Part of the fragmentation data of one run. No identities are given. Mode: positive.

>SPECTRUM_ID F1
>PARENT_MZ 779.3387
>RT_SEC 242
m/e;relative abundance
225.021;67
270.986;53
289.183;58
391.093;111
437.195;999
438.203;181
439.183;61
464.959;61
498.892;64
531.897;73
542.741;64
580.246;96
582.396;117
591.889;73
657.461;93
675.517;55
696.055;61
709.056;82
726.444;58
749.973;67
759.003;58
767.702;76

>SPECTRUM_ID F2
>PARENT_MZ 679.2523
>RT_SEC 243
m/e;relative abundance
149.064;18
155.030;18
244.072;35
327.287;20
337.106;480
337.149;43
338.105;130
343.022;19
363.308;16
365.137;999
366.141;155
367.133;32
475.094;18
482.114;16
484.092;23
488.017;26
540.128;16
549.027;19
575.089;23
575.954;16
646.982;17
666.084;20

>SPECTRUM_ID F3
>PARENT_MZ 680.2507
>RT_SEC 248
m/e;relative abundance
181.044;21
187.029;24
287.061;26
337.108;440
337.185;24
338.106;74
339.116;22
365.135;999
366.139;191
367.147;41
386.915;30
407.045;25
417.082;20
435.036;24
475.827;28
507.856;27
526.506;21
549.225;28
565.147;32
576.490;20
654.061;19
677.068;23

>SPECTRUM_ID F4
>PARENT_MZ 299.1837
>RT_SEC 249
m/e;relative abundance
105.021;61
109.101;76
165.124;58
168.994;43
221.936;103
223.051;71
232.896;45
250.941;63
253.181;81
267.127;71
281.056;43
283.105;53
287.113;48
297.234;61
299.182;999

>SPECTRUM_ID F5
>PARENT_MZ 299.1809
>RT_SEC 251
m/e;relative abundance
179.034;35
185.980;81
187.962;34
193.970;34
203.143;32
228.167;42
235.867;42
238.954;49
239.241;30
241.121;42
242.033;49
247.067;34
253.171;90
257.248;41
258.062;72
260.000;28
275.114;32
283.027;94
297.240;44
299.181;999

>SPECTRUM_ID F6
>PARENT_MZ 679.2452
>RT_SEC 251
m/e;relative abundance
169.016;19
337.106;535
338.112;172
339.112;22
345.029;18
354.991;19
360.182;18
365.070;29
365.137;999
366.139;215
367.141;38
368.140;18
407.036;26
443.054;19
508.057;19
513.042;20
558.988;18
602.030;18
615.587;20
616.979;22
643.112;18
647.999;18

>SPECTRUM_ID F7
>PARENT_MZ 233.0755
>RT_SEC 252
m/e;relative abundance
105.030;47
106.034;26
152.946;31
184.996;29
190.954;55
191.970;41
197.070;31
201.968;37
205.967;42
211.023;34
212.948;33
221.094;54
228.996;29
233.078;999

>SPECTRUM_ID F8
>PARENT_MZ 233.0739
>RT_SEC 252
m/e;relative abundance
105.031;74
148.082;29
167.023;27
195.076;39
207.058;43
209.063;29
211.075;31
215.015;30
215.109;26
215.915;21
218.158;26
233.077;999

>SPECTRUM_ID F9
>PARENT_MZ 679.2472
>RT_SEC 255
m/e;relative abundance
320.845;23
337.105;638
338.110;255
340.107;34
346.154;24
365.076;40
365.135;999
365.197;29
366.139;307
366.185;25
367.145;21
402.052;21
407.045;28
410.197;23
465.334;27
482.383;20
502.049;25
554.510;22
568.579;25
577.046;20
604.136;32
658.973;21

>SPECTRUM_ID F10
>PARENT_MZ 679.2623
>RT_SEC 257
m/e;relative abundance
243.101;27
315.049;19
335.217;17
337.104;640
337.174;20
338.109;95
357.046;29
365.136;999
366.054;30
366.140;299
367.146;64
379.679;18
465.046;19
470.047;19
548.152;23
582.322;24
591.639;18
598.955;17
611.106;26
642.580;18
676.959;22
677.085;19

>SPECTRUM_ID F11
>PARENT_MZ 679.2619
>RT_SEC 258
m/e;relative abundance
199.148;17
239.096;18
249.070;24
306.974;18
337.104;705
338.109;94
339.112;17
365.137;999
366.136;185
367.144;58
380.053;21
405.017;18
407.046;18
420.818;17
459.002;23
470.236;22
476.991;23
567.018;20
576.116;19
581.175;19
641.516;23
654.539;21

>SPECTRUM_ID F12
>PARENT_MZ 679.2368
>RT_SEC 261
m/e;relative abundance
169.093;20
337.103;270
338.105;115
339.104;20
339.126;21
354.996;21
365.032;24
365.136;999
366.142;120
367.140;58
391.100;24
413.006;21
474.903;23
478.031;20
523.761;20
562.388;22
586.874;20
606.714;20
609.019;20
622.047;29
648.844;20
675.530;22

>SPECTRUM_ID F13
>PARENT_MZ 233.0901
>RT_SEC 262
m/e;relative abundance
145.017;999
200.053;884
203.937;807
208.095;884
228.878;807
231.055;807

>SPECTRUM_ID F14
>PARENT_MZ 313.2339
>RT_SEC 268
m/e;relative abundance
99.078;45
105.030;177
108.036;43
123.078;43
149.030;96
149.058;999
150.063;144
216.972;35
221.870;37
223.043;53
225.014;65
227.006;47
239.096;33
263.074;47
271.165;45
282.094;51
285.065;35
311.133;57
311.255;65
313.237;220

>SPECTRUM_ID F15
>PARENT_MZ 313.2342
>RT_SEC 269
m/e;relative abundance
85.056;21
149.021;26
149.057;999
150.060;120
167.098;21
183.099;22
201.984;19
239.178;24
248.977;19
252.088;39
257.091;24
267.060;28
273.969;39
303.109;30
311.247;49
313.232;141

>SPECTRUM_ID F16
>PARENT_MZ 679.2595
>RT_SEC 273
m/e;relative abundance
160.996;23
246.949;14
265.006;14
272.825;14
337.105;584
338.108;188
339.113;27
365.136;999
366.139;264
366.192;22
369.310;13
401.084;14
403.390;15
407.842;20
412.262;14
460.967;17
477.899;14
519.233;15
634.364;21
654.006;17
654.734;16
676.457;18

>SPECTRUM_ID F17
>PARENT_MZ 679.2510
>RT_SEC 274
m/e;relative abundance
119.083;11
205.098;11
220.020;16
227.126;12
246.074;14
255.944;12
337.027;13
337.106;542
337.209;14
338.105;102
338.171;14
339.106;13
365.136;999
366.138;218
513.032;12
561.989;12
612.159;12
631.212;18
645.056;12
645.963;12
661.960;13
677.355;12

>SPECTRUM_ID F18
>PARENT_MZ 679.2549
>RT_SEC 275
m/e;relative abundance
125.089;22
149.061;17
174.869;14
247.193;16
286.974;14
314.953;16
315.099;15
334.241;18
337.050;15
337.105;491
337.723;15
338.109;135
365.091;26
365.137;999
366.142;166
367.138;43
367.984;14
368.142;13
421.242;14
438.974;16
518.802;16
659.866;20

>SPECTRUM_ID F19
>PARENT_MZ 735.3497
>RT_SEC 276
m/e;relative abundance
149.060;82
224.992;99
249.024;96
285.240;102
337.108;188
359.675;73
379.123;109
399.109;76
418.777;86
421.237;999
422.242;185
456.497;76
482.241;86
539.428;82
566.119;79
605.551;115
608.629;76
625.200;73
665.988;92
674.026;73
713.418;76
732.273;89

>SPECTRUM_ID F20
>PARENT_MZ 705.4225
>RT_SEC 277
m/e;relative abundance
127.143;99
133.082;93
166.082;109
228.030;83
276.160;112
337.096;163
338.094;70
365.139;999
385.234;61
397.205;83
407.061;236
408.220;83
422.981;121
452.153;73
558.731;67
572.675;64
628.991;64
644.009;96
644.044;89
701.605;83
702.941;77
705.419;718

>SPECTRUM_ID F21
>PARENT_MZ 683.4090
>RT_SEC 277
m/e;relative abundance
155.093;102
177.113;94
221.139;71
243.151;150
337.107;392
338.109;627
339.065;61
339.105;105
352.207;82
363.176;66
365.136;991
366.139;999
367.141;235
443.794;64
481.048;71
522.211;82
574.673;66
636.319;61
642.078;61
680.375;66
680.933;319
683.401;606

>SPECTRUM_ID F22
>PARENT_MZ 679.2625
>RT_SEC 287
m/e;relative abundance
166.126;23
201.162;15
206.987;27
226.958;20
306.878;21
337.106;596
338.113;54
339.108;18
356.106;19
365.137;999
365.203;19
366.142;247
367.144;21
381.255;21
382.282;18
407.159;15
445.715;15
465.978;16
525.360;19
560.829;16
642.585;18
660.932;15

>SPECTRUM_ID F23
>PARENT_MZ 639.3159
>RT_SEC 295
m/e;relative abundance
133.079;71
155.047;66
247.830;174
248.163;92
273.188;103
283.267;103
313.195;71
325.199;999
326.205;252
337.109;685
338.105;149
389.261;64
409.270;76
435.536;85
438.283;66
438.800;71
445.897;71
467.316;64
469.080;76
470.809;62
495.313;66
618.151;66

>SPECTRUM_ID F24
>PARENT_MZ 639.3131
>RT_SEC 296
m/e;relative abundance
133.078;98
204.152;74
233.109;83
261.123;98
325.195;972
326.204;360
337.101;999
338.108;172
341.684;77
352.230;83
366.980;80
380.247;125
407.024;89
409.261;80
422.747;92
438.288;143
583.408;77
595.224;77
600.140;98
603.397;80
605.280;77
612.417;77

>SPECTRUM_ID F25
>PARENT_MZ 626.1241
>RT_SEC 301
m/e;relative abundance
99.075;28
108.083;15
115.073;16
117.091;18
137.103;16
175.134;31
262.704;13
291.215;12
329.961;12
331.954;15
332.943;13
337.104;16
367.279;11
477.986;12
478.986;17
540.004;26
541.009;38
559.023;11
622.027;118
622.955;23
623.032;999
624.035;225

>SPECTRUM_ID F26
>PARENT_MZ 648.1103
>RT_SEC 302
m/e;relative abundance
337.104;999
338.107;212
339.116;12
394.392;14
464.191;12
472.993;11
492.190;11
545.314;10
563.368;13
645.339;13
646.105;11
646.167;13
648.105;77

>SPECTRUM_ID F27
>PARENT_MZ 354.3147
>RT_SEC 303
m/e;relative abundance
100.069;165
107.044;121
113.075;191
131.084;159
139.150;134
159.118;146
180.180;127
183.112;223
217.182;121
244.192;159
247.207;153
251.278;146
282.035;140
295.277;235
311.173;185
313.292;312
314.288;146
322.099;146
331.267;191
331.301;999
332.310;318
349.311;159

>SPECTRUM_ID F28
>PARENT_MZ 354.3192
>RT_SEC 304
m/e;relative abundance
75.020;218
76.994;264
95.023;264
113.072;356
117.073;700
119.039;241
129.071;230
131.086;321
173.131;230
201.160;195
215.128;368
271.246;253
282.092;402
313.291;769
314.294;459
319.050;207
331.303;999
332.303;861
349.340;356
352.285;321
352.352;310
354.317;586

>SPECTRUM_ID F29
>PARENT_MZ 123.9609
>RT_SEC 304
m/e;relative abundance
83.051;619
84.940;480
90.945;480
123.960;999

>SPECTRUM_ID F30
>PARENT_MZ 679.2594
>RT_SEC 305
m/e;relative abundance
118.078;12
200.017;15
224.062;16
262.146;13
281.138;12
312.257;13
337.105;510
338.073;32
338.108;175
339.111;16
353.282;19
365.137;999
366.141;218
367.142;56
369.132;13
414.487;14
457.330;12
572.350;11
622.470;15
648.431;12

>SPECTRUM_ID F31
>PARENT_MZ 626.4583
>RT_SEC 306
m/e;relative abundance
99.075;14
99.113;13
117.087;32
175.132;32
193.143;15
233.171;19
266.820;15
289.209;15
291.219;15
325.285;15
337.105;31
351.970;17
367.260;25
416.981;15
475.988;26
477.980;13
541.011;28
559.021;22
622.027;104
623.031;999
623.122;14
624.034;242

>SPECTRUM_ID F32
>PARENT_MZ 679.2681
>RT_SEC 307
m/e;relative abundance
103.071;11
213.131;12
243.085;12
268.827;12
295.184;11
337.051;11
337.107;437
338.107;116
363.217;16
365.135;999
366.140;214
371.197;12
401.031;10
424.321;10
428.257;10

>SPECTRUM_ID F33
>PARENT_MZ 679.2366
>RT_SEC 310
m/e;relative abundance
123.030;10
125.017;10
207.121;15
217.031;13
335.865;11
336.156;13
337.104;454
338.104;41
356.300;10
365.137;999
366.095;14
366.139;173
367.071;10

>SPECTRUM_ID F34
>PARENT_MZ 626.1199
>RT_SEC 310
m/e;relative abundance
108.079;31
115.074;16
117.088;32
137.104;19
175.131;53
241.952;13
243.944;15
247.930;12
291.217;14
352.957;22
393.971;14
396.972;16
476.003;12
477.983;17
541.009;35
542.010;14
543.015;13
559.016;19
622.029;132
622.950;15
623.032;999
624.034;186

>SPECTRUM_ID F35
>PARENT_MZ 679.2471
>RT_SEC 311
m/e;relative abundance
115.963;11
159.114;11
175.137;17
195.060;14
280.267;10
323.188;12
336.190;14
337.031;10
337.105;508
337.818;12
338.066;16
338.110;125
339.112;23
353.296;13
365.137;999
366.141;316
366.219;16
367.111;18
367.142;17
368.150;35
503.047;13

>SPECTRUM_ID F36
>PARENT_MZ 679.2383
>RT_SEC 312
m/e;relative abundance
195.153;15
226.949;24
237.107;10
297.040;10
323.196;10
337.104;478
338.108;50
339.111;20
340.117;11
353.306;11
365.041;15
365.136;999
366.141;257
367.136;15
468.222;11
623.306;10
660.749;13

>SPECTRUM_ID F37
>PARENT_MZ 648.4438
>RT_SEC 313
m/e;relative abundance
166.132;12
337.105;999
338.111;139
339.112;14
648.444;100

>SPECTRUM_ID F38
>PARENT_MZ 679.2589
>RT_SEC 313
m/e;relative abundance
211.204;13
284.277;11
288.921;12
311.276;10
330.005;17
337.105;431
338.109;107
339.114;11
340.182;13
353.218;10
363.152;12
365.136;999
366.139;202
367.133;13
371.242;11
381.338;11
417.038;14
417.295;16
509.031;11
548.714;18
628.259;12
676.494;13

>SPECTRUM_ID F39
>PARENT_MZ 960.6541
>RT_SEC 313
m/e;relative abundance
115.074;63
126.050;56
155.091;63
175.130;51
215.161;73
221.137;58
233.178;49
234.190;75
281.137;46
295.090;51
337.106;61
447.808;53
508.932;49
564.384;65
643.988;53
767.662;53
781.376;53
880.832;65
958.194;143
958.550;61
958.687;192
960.664;999

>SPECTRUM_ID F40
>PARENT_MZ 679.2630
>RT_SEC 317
m/e;relative abundance
208.027;18
243.095;13
261.118;15
279.165;13
285.060;11
327.270;14
337.104;572
338.109;146
365.053;13
365.136;999
366.138;370
367.141;38
368.144;17
408.031;11
586.397;11
630.261;11
652.167;12
653.754;12

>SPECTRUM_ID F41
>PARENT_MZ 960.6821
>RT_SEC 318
m/e;relative abundance
208.933;316
214.114;342
220.146;263
295.151;355
311.920;394
337.103;447
381.173;263
383.197;316
385.170;289
455.205;263
524.555;289
536.803;276
584.921;329
597.290;329
621.410;605
622.423;302
833.046;289
839.438;329
883.983;342
908.402;302
923.807;512
958.694;999

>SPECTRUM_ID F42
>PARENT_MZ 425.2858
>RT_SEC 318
m/e;relative abundance
157.123;61
180.988;103
227.992;81
249.144;64
261.111;53
263.980;45
265.262;50
266.259;58
275.007;58
331.315;78
338.107;47
343.201;61
363.179;56
365.140;128
366.140;50
380.002;56
400.059;50
406.370;103
411.347;61
423.211;53
423.725;50
425.288;999

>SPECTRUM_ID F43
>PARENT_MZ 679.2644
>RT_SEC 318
m/e;relative abundance
172.094;11
175.131;12
184.073;10
242.207;11
280.104;17
319.168;11
337.104;535
338.107;110
339.100;12
352.665;20
363.197;10
364.939;14
365.136;999
366.139;260
367.146;13
394.996;11
416.770;17
612.743;12
677.086;15

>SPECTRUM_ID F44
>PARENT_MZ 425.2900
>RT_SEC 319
m/e;relative abundance
98.105;69
119.081;55
180.989;83
200.013;46
203.178;55
218.022;44
237.048;44
243.205;51
261.104;46
265.252;113
326.266;78
365.141;104
365.202;41
366.176;48
382.325;58
384.237;41
385.162;53
400.070;69
405.211;83
423.173;83
423.366;60
425.287;999

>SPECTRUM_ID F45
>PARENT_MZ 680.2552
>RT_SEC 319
m/e;relative abundance
184.067;10
191.090;11
309.224;11
337.104;447
338.106;99
339.116;19
339.188;12
365.137;999
366.139;143
367.139;46
377.006;10
429.779;10
467.809;14
678.486;11

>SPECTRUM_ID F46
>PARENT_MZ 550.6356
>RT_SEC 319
m/e;relative abundance
81.066;34
137.137;30
176.987;27
216.025;34
261.102;30
268.170;30
269.089;42
317.981;27
337.104;70
338.046;33
338.104;36
339.042;43
365.137;30
372.099;30
390.815;39
421.312;36
479.293;32
512.222;43
547.513;32
548.058;29
548.637;34
550.629;999

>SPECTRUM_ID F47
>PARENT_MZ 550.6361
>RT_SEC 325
m/e;relative abundance
223.044;30
223.062;30
233.105;24
235.018;68
297.087;22
337.070;31
337.108;110
353.028;24
355.075;23
356.075;50
363.024;39
370.304;22
371.099;28
403.225;33
413.882;28
452.103;29
457.958;23
493.963;23
512.940;27
547.419;33
547.474;26
550.629;999

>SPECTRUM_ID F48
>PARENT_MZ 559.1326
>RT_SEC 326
m/e;relative abundance
111.083;23
167.062;33
209.030;24
223.062;36
225.073;48
226.041;25
281.099;32
287.017;22
297.133;33
299.094;27
303.103;24
307.128;24
357.072;64
373.100;43
420.265;23
426.759;25
505.112;23
517.264;33
535.012;25
543.203;26
557.442;25
559.133;999

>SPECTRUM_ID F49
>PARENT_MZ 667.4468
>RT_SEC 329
m/e;relative abundance
139.970;204
149.058;219
166.123;248
186.115;241
225.044;160
227.809;284
235.153;160
239.099;182
305.872;314
311.294;226
356.057;175
425.207;175
428.996;233
437.788;233
543.881;197
560.704;226
589.849;182
596.105;204
603.922;219
604.874;277
644.599;219
667.445;999

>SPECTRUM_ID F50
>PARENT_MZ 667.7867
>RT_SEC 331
m/e;relative abundance
87.038;80
99.073;137
117.090;117
131.069;107
138.012;94
213.132;87
267.174;80
274.253;80
314.205;87
319.179;84
337.105;114
348.892;104
353.071;111
355.280;97
365.136;131
554.377;111
607.272;90
648.109;94
658.339;97
662.504;94
666.200;101
667.789;999

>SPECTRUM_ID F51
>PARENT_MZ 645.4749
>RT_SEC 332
m/e;relative abundance
108.083;167
115.069;131
117.088;298
137.107;194
157.103;89
159.136;92
166.128;388
175.132;328
193.143;110
204.157;104
206.138;98
213.098;119
234.174;134
268.176;122
287.197;110
291.214;113
302.703;95
337.106;999
392.308;119
407.298;128
522.310;92
643.583;146

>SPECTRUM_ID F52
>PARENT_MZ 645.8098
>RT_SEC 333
m/e;relative abundance
99.084;50
108.083;67
117.093;72
155.078;53
157.121;74
166.119;53
175.130;59
176.788;54
190.073;45
193.146;43
196.153;53
200.124;48
209.110;50
233.173;69
291.212;43
292.232;54
320.734;45
337.107;999
365.163;72
438.283;70
473.296;45
643.597;105

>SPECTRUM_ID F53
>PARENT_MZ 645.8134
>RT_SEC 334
m/e;relative abundance
87.039;82
99.074;49
108.082;102
117.087;170
135.094;34
137.104;98
157.119;68
175.130;167
239.099;52
261.095;33
293.211;34
315.128;34
337.031;39
337.104;999
349.258;35
351.734;45
386.916;34
391.296;34
465.970;39
621.414;39
643.602;44
644.005;43

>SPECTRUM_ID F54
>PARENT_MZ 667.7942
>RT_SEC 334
m/e;relative abundance
117.092;61
153.007;67
233.797;54
283.278;65
298.912;61
309.105;67
311.292;82
336.936;65
337.114;78
338.103;85
365.133;56
385.345;72
396.275;65
420.998;56
445.276;78
496.326;63
590.034;61
664.396;61
664.456;82
664.770;69
665.435;56
667.787;999

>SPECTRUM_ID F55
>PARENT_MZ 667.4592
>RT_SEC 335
m/e;relative abundance
101.092;98
115.067;126
214.786;109
215.149;91
229.155;203
267.177;119
278.287;98
296.821;84
302.710;112
312.302;144
337.112;435
355.061;95
360.020;116
389.302;105
429.084;88
468.839;140
482.024;98
496.810;137
601.443;88
643.584;172
644.593;172
667.451;999

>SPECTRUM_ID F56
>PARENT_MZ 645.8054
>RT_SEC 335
m/e;relative abundance
87.038;36
99.077;35
108.084;92
115.071;34
117.088;80
137.104;157
166.116;36
166.135;55
175.133;95
193.105;46
204.158;48
233.173;97
242.220;46
289.216;39
337.105;999
337.147;55
338.108;44
349.258;39
391.304;38
408.264;35
514.915;41
643.581;53

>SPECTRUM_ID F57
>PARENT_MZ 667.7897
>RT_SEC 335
m/e;relative abundance
108.077;60
157.120;62
173.121;56
175.126;65
176.791;64
185.900;67
195.067;62
273.188;131
313.199;84
337.103;242
351.116;60
357.158;62
360.241;64
429.084;65
474.381;60
484.357;64
526.339;64
653.592;60
661.983;56
664.428;96
665.427;86
667.795;999

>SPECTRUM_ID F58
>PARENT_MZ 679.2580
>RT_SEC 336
m/e;relative abundance
79.062;23
166.122;11
186.124;12
191.060;16
215.144;12
243.100;18
251.185;11
289.160;13
291.187;11
305.822;15
337.105;468
338.105;110
339.074;14
359.975;13
365.137;999
366.139;245
367.142;21
400.763;13
409.269;25
455.968;11
639.049;11
659.932;11

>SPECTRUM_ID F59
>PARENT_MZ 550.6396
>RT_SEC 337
m/e;relative abundance
94.032;454
152.030;472
193.016;472
193.083;418
233.079;509
263.015;581
271.116;436
275.281;381
278.235;436
299.347;581
337.119;927
338.116;636
343.130;381
376.320;381
385.352;418
410.653;509
414.015;418
493.989;599
535.015;454
547.376;563
548.522;418
548.602;999

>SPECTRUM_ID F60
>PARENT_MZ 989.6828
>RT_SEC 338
m/e;relative abundance
108.078;42
235.167;27
302.202;37
331.228;32
337.100;71
338.111;29
393.355;27
403.755;28
435.016;32
467.322;34
556.478;31
644.304;28
677.154;33
730.887;28
842.559;28
911.645;55
938.640;50
973.852;32
987.179;46
987.705;75
988.076;60
989.683;999

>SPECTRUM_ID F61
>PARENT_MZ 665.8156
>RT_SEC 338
m/e;relative abundance
137.103;408
166.130;344
225.039;365
229.047;344
232.107;344
286.852;344
337.099;376
348.169;322
425.334;344
429.286;387
430.289;365
556.374;398
603.854;322
607.400;354
607.461;322
637.814;408
640.493;344
642.785;344
643.600;999
656.380;376
662.484;483
663.564;719

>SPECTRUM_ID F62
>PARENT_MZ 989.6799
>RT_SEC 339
m/e;relative abundance
273.187;37
273.913;31
279.176;32
337.103;50
357.008;25
365.140;39
382.318;24
389.765;28
499.445;26
564.353;29
643.895;36
679.481;24
737.492;29
795.536;27
814.701;26
952.081;27
983.717;26
986.643;28
987.210;29
987.724;38
988.094;25
989.683;999

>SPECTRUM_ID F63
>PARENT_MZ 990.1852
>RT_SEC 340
m/e;relative abundance
87.040;26
194.112;25
223.126;24
237.120;24
302.209;22
329.195;22
337.104;69
365.142;23
385.050;22
393.231;22
447.310;25
466.797;24
680.456;24
737.500;23
969.641;23
981.905;27
986.718;28
987.197;69
988.449;25
988.585;24
988.676;142
990.186;999

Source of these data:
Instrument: maXis
Sample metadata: run type: blank
Title: DrugMetabolism
